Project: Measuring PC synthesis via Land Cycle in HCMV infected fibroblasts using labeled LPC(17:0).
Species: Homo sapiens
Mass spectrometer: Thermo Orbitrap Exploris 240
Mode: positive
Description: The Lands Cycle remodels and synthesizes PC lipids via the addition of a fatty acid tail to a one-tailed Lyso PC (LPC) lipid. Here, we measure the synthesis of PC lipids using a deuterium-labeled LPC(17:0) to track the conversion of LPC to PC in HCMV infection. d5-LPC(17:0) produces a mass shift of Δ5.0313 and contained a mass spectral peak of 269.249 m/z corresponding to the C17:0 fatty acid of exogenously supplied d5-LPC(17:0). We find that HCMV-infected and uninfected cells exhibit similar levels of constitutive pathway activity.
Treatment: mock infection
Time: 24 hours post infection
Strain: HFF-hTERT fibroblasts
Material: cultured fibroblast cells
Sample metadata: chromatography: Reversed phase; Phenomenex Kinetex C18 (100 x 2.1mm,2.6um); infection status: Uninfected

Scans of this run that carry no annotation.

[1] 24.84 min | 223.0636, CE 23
m/z 156.8900 / 144; 223.0643 / 999

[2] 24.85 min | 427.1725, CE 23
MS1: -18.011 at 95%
m/z 85.0447 / 164; 114.1402 / 178; 117.1137 / 157; 427.1719 / 999

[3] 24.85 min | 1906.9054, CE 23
m/z 184.3320 / 819; 341.0984 / 895; 344.2288 / 930; 347.8340 / 844; 749.7614 / 920; 983.8485 / 971; 1112.5148 / 999; 1355.3126 / 884

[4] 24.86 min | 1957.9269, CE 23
m/z 192.0244 / 763; 199.3084 / 887; 215.5067 / 983; 284.4483 / 860; 487.1494 / 999

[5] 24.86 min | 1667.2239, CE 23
m/z 158.5746 / 807; 194.0829 / 709; 197.5746 / 794; 266.7899 / 725; 295.3423 / 847; 298.4877 / 999; 521.0148 / 951; 555.1742 / 728; 1375.7322 / 918; 1455.8779 / 855

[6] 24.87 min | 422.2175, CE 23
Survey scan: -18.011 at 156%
m/z 54.0731 / 599; 73.9454 / 492; 75.0092 / 532; 75.0943 / 498; 188.9398 / 595; 202.0656 / 999; 229.8118 / 551; 332.7865 / 461

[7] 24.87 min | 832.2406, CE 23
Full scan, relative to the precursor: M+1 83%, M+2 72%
m/z 96.0270 / 74; 103.1098 / 71; 129.0538 / 70; 130.9421 / 73; 202.0889 / 133; 221.0845 / 111; 239.0944 / 177; 281.0521 / 100; 288.1282 / 93; 299.0614 / 397; 355.0695 / 999; 359.0297 / 112; 415.0365 / 90; 417.0481 / 72; 429.0873 / 96; 627.1179 / 74; 650.3416 / 78

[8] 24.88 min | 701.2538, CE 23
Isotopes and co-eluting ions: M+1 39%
m/z 182.0619 / 875; 331.9170 / 860; 348.9745 / 800; 368.8370 / 897; 399.6837 / 859; 452.3000 / 919; 522.8065 / 905; 643.2908 / 999

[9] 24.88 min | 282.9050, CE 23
m/z 55.6515 / 900; 62.2688 / 748; 68.3822 / 822; 69.4502 / 784; 125.8111 / 891; 130.6136 / 999; 130.7650 / 936; 218.4339 / 886

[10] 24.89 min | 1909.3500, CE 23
m/z 202.0890 / 999; 234.0751 / 495; 246.3708 / 529; 249.0058 / 579; 252.1036 / 567; 524.1520 / 508; 571.8356 / 537; 695.5364 / 561; 1082.2264 / 590; 1266.3452 / 595

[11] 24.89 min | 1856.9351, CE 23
m/z 187.6969 / 562; 202.0890 / 999; 292.8598 / 562; 300.7758 / 499; 307.5173 / 507; 356.9732 / 508; 376.1037 / 645; 396.8865 / 521; 774.2220 / 553; 1192.5388 / 617; 1290.1570 / 502; 1508.1796 / 580

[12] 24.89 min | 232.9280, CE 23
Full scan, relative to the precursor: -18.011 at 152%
m/z 103.9669 / 698; 163.1369 / 730; 192.0809 / 707; 232.9282 / 999

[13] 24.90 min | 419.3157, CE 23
m/z 133.9974 / 999; 143.0082 / 915; 148.1608 / 799; 148.9592 / 898

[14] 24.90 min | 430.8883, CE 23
m/z 91.9505 / 350; 116.1008 / 344; 201.8083 / 320; 204.1271 / 404; 233.0544 / 476; 348.3895 / 438; 361.0267 / 999

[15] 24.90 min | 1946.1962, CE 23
m/z 162.0791 / 559; 202.0890 / 999; 344.4570 / 557; 453.1787 / 487; 770.0983 / 580; 837.0411 / 528; 922.6818 / 534; 1279.7959 / 604; 1641.6409 / 607; 1786.7714 / 590

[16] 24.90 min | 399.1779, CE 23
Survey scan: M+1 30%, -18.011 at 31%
m/z 52.2606 / 23; 61.3616 / 27; 67.5615 / 23; 70.2402 / 24; 101.1674 / 27; 112.9397 / 24; 120.7400 / 25; 171.7690 / 27; 268.0664 / 22; 319.4422 / 27; 399.1775 / 999

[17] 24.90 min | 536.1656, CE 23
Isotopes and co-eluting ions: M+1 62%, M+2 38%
m/z 126.8366 / 195; 281.0514 / 245; 297.0839 / 190; 299.0616 / 999; 415.0358 / 360; 503.1077 / 427

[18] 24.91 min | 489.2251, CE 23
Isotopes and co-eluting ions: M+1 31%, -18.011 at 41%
m/z 79.9644 / 66; 88.9064 / 70; 138.8277 / 63; 185.2142 / 79; 231.2038 / 61; 321.7599 / 71; 489.2247 / 999

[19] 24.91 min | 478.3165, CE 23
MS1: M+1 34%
m/z 55.6605 / 851; 59.6413 / 912; 67.2840 / 832; 112.3481 / 857; 127.2374 / 884; 141.1802 / 914; 150.7535 / 761; 156.5504 / 912; 202.6803 / 999; 235.6640 / 888

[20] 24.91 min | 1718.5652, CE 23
m/z 178.5936 / 851; 205.0484 / 795; 213.2411 / 738; 257.4178 / 828; 258.0157 / 831; 285.2356 / 773; 319.9327 / 807; 348.9316 / 799; 577.6519 / 858; 690.4045 / 981; 771.3337 / 805; 804.5232 / 855; 845.7606 / 885; 1283.7728 / 907; 1549.5977 / 923; 1604.3475 / 999

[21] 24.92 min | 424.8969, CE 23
m/z 72.0625 / 485; 72.9775 / 588; 202.0891 / 999; 285.3349 / 486; 350.1010 / 479; 364.1117 / 557

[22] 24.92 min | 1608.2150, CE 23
m/z 190.9668 / 585; 202.0889 / 999; 205.3465 / 579; 252.1163 / 681; 311.1526 / 586; 375.7191 / 569; 383.9947 / 619; 514.4968 / 583; 548.9375 / 699; 640.6093 / 606; 696.8239 / 592

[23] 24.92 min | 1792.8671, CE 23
m/z 159.0301 / 816; 163.9875 / 740; 167.1665 / 641; 169.1568 / 832; 170.8089 / 824; 294.7821 / 634; 384.4954 / 695; 450.7401 / 716; 605.7656 / 813; 983.8229 / 999; 1389.9392 / 864; 1641.9513 / 679

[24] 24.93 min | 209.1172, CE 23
m/z 135.0804 / 849; 209.1172 / 999

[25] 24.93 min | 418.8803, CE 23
m/z 58.7231 / 872; 58.8178 / 825; 71.7642 / 999; 72.2256 / 941; 96.4089 / 827; 101.5048 / 868; 119.0376 / 969; 196.5227 / 992; 301.9025 / 973; 350.8935 / 916

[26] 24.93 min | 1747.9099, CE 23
m/z 161.8819 / 759; 167.0710 / 846; 315.0055 / 905; 346.5150 / 999; 546.7571 / 809; 607.0400 / 876; 1122.0328 / 944; 1365.7505 / 967

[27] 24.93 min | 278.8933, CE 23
m/z 52.7297 / 954; 61.3930 / 999; 74.2933 / 804; 181.9853 / 792

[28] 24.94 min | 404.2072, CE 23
m/z 57.9729 / 919; 79.0610 / 955; 83.9401 / 939; 91.0630 / 891; 98.1082 / 885; 366.8320 / 999

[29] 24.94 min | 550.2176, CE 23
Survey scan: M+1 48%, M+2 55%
m/z 94.0015 / 983; 228.9114 / 892; 452.9280 / 999; 540.9110 / 873

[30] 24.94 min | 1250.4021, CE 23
m/z 193.9743 / 955; 363.2613 / 999; 423.2212 / 891; 972.5343 / 839
